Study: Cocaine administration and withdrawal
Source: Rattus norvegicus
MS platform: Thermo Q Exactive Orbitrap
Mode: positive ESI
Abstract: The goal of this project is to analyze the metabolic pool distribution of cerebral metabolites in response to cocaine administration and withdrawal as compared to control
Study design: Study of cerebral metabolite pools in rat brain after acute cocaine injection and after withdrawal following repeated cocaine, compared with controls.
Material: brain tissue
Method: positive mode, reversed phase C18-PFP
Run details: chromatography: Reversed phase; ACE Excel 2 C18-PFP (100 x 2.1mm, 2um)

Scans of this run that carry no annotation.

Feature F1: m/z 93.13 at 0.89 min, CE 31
peakList = {75.19: 100, 57.13: 8}

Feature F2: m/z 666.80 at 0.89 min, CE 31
peakList = {567.90: 100, 647.29: 33, 551.04: 23, 533.22: 17, 486.54: 13, 460.33: 11, 578.22: 11, 648.45: 10, 549.16: 8, 631.16: 8, 623.38: 8, 462.63: 7, 375.42: 7, 532.25: 7, 487.27: 5, 553.32: 5, 586.17: 5, 509.15: 5, 585.28: 4, 649.73: 4, 324.76: 3, 576.11: 3, 374.44: 3, 470.22: 3, 267.47: 3, 516.40: 2, 639.48: 2}

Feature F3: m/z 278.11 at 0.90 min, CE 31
peakList = {260.11: 100}

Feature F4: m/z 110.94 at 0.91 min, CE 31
peakList = {93.16: 100, 83.20: 77, 69.21: 20, 55.17: 19, 82.22: 17, 67.18: 17, 68.23: 17, 111.04: 15, 97.07: 4, 91.14: 3, 88.66: 2}

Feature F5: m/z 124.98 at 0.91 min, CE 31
peakList = {107.06: 100, 97.15: 51, 96.04: 21, 81.21: 20, 106.04: 19, 83.15: 16, 82.17: 14, 69.13: 11, 108.09: 10, 68.10: 7, 125.13: 7, 80.45: 6, 78.99: 5, 98.21: 4, 109.03: 2, 95.09: 2}

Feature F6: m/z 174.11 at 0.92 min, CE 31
peakList = {114.08: 100, 155.80: 14, 70.09: 5, 112.16: 5, 99.12: 2}

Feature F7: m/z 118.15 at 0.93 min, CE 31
peakList = {72.13: 100}

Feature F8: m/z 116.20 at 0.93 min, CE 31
peakList = {70.12: 100, 71.14: 6, 88.05: 3, 87.20: 2, 97.22: 2}

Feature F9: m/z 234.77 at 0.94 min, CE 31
peakList = {118.06: 100, 217.18: 11, 216.56: 7, 179.22: 5, 72.13: 4, 188.87: 3, 163.09: 2}

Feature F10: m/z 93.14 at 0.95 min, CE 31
peakList = {75.13: 100, 57.07: 18, 77.24: 5, 65.16: 3}

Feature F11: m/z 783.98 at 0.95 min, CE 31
peakList = {324.86: 100, 486.66: 80, 648.91: 11, 485.79: 11, 270.97: 7, 504.74: 7, 666.72: 6, 289.06: 5, 648.29: 5, 342.83: 3}

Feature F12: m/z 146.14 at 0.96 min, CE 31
peakList = {128.10: 100, 87.09: 93, 104.08: 75, 129.05: 53, 86.21: 29, 60.12: 15, 127.14: 13, 85.13: 3, 146.17: 3, 99.12: 3, 130.12: 3, 88.14: 3, 105.09: 2, 111.15: 2}

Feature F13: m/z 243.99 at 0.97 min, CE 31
peakList = {112.20: 100}

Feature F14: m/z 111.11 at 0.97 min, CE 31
peakList = {94.12: 100, 84.20: 74, 83.04: 48, 111.05: 29, 82.17: 28, 69.24: 17, 93.14: 11}

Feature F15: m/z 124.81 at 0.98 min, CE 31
peakList = {107.12: 100, 105.94: 35, 97.22: 29, 81.13: 22, 82.20: 19, 68.07: 18, 96.09: 18, 69.13: 10, 109.23: 10, 125.09: 9, 79.29: 7, 57.15: 6, 84.22: 4, 108.19: 4, 83.17: 3, 70.29: 3, 98.20: 3, 78.29: 2}

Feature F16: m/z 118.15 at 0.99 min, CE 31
peakList = {72.09: 100}

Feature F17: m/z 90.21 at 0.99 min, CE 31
peakList = {72.12: 100, 61.96: 37, 61.09: 11, 70.95: 5, 90.19: 3}

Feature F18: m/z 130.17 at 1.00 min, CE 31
peakList = {84.09: 100, 112.12: 25, 85.12: 2}

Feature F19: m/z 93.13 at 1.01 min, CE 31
peakList = {75.17: 100, 57.11: 7}

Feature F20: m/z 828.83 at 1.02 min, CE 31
peakList = {486.84: 100, 505.02: 74, 810.73: 47, 784.09: 37, 323.92: 35, 583.35: 30, 730.75: 19, 605.19: 16, 623.27: 10}

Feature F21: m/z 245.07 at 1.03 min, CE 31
peakList = {209.07: 100, 179.14: 20, 155.09: 10, 227.11: 3}

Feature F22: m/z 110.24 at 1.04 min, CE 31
peakList = {93.13: 100, 82.15: 14, 83.14: 13, 67.17: 12, 81.12: 9, 68.17: 4}

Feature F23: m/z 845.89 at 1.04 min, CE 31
peakList = {828.69: 100, 810.57: 46, 755.47: 39, 485.46: 36, 648.37: 34, 325.03: 27, 648.98: 24, 666.50: 24, 651.82: 18, 271.10: 18, 811.39: 14, 539.72: 12, 543.19: 12, 701.56: 11, 502.81: 9, 510.15: 4}

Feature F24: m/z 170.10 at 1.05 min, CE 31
peakList = {124.08: 100, 153.01: 19}

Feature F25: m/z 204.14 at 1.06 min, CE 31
peakList = {85.06: 100, 145.14: 81, 60.11: 14, 144.39: 11, 185.14: 9, 100.15: 7, 125.14: 5, 186.10: 4, 126.09: 3, 146.15: 3}

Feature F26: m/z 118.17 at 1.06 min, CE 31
peakList = {72.09: 100, 100.02: 13}

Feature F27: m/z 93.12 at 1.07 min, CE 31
peakList = {75.13: 100, 57.16: 13}

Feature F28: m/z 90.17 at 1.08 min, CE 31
peakList = {72.08: 100, 62.13: 44, 61.46: 21, 90.15: 7}

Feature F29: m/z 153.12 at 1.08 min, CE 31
peakList = {136.08: 100, 107.12: 25, 125.10: 3}

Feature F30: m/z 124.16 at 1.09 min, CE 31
peakList = {124.12: 100, 107.09: 5, 81.16: 3, 80.21: 3, 95.05: 3, 97.13: 3, 79.11: 3, 106.23: 2, 96.40: 2, 57.25: 2, 82.21: 1}

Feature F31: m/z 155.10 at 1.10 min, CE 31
peakList = {137.10: 100, 138.09: 97, 109.21: 31, 108.16: 29, 107.20: 9, 136.22: 7}

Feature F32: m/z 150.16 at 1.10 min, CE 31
peakList = {133.03: 100, 104.07: 30}

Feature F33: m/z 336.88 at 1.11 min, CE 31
peakList = {169.18: 100}

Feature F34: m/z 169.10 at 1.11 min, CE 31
peakList = {141.08: 100, 152.03: 29, 151.07: 22, 126.13: 5, 142.04: 4, 124.06: 4, 153.01: 3, 169.12: 3, 123.16: 2}

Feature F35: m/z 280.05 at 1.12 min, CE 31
peakList = {262.13: 100}

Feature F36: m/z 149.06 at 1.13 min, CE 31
peakList = {133.05: 100, 104.07: 30, 131.05: 20, 130.08: 2}

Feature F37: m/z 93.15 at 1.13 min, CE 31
peakList = {75.04: 100, 57.09: 12}

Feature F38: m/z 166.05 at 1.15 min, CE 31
peakList = {148.95: 100, 131.09: 2}

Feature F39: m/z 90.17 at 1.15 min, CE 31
peakList = {72.04: 100, 61.98: 55, 61.06: 15, 73.20: 3}

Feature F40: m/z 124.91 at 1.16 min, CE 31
peakList = {107.06: 100, 97.21: 48, 81.15: 37, 125.18: 28, 69.19: 25, 82.27: 24, 105.96: 24, 96.28: 19, 68.22: 18, 83.21: 16, 79.08: 9, 108.20: 9, 80.31: 5, 67.10: 5, 57.18: 3, 98.02: 3, 95.33: 2}

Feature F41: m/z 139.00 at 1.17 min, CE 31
peakList = {121.14: 100, 95.19: 11, 83.16: 9, 111.16: 9, 110.16: 5, 120.23: 4, 93.11: 4, 97.12: 4, 81.17: 4, 100.95: 2}

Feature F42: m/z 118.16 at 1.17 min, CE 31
peakList = {72.11: 100}

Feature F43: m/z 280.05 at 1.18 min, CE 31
peakList = {262.12: 100}

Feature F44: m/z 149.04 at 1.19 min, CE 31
peakList = {130.07: 100, 131.05: 91, 102.12: 37, 121.07: 30, 103.17: 12, 88.09: 7, 107.14: 6, 132.12: 6, 73.21: 3, 120.18: 3, 105.20: 2, 104.37: 2, 117.16: 2, 133.17: 2, 119.07: 2}

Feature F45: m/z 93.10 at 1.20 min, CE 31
peakList = {75.22: 100, 57.11: 6}

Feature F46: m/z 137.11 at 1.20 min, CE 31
peakList = {137.20: 100, 95.17: 82, 81.13: 65, 119.11: 55, 100.16: 30, 109.24: 22, 91.12: 22, 118.10: 20, 101.13: 16, 93.21: 13, 90.12: 12, 108.14: 9, 107.18: 9, 94.17: 7, 110.09: 5, 92.53: 5, 67.19: 4, 120.18: 4, 89.05: 3, 57.25: 3, 99.13: 3, 73.10: 2}

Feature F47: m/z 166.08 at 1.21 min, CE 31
peakList = {148.94: 100, 120.19: 3, 130.98: 2, 124.10: 2}

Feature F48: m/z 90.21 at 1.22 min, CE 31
peakList = {72.11: 100, 62.07: 56, 61.34: 9, 73.20: 5, 58.18: 4}

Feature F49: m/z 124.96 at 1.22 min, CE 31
peakList = {107.16: 100, 97.18: 38, 81.09: 25, 106.10: 20, 96.12: 13, 82.16: 13, 69.15: 13, 68.18: 12, 125.14: 9, 108.22: 8, 57.25: 7, 83.08: 7, 67.15: 6, 79.17: 5, 95.09: 5, 98.12: 3, 109.20: 2, 78.49: 2, 58.14: 2}

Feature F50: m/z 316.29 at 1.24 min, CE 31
peakList = {137.08: 100, 154.07: 94, 298.14: 13, 119.14: 3}

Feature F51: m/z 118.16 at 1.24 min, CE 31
peakList = {72.12: 100}
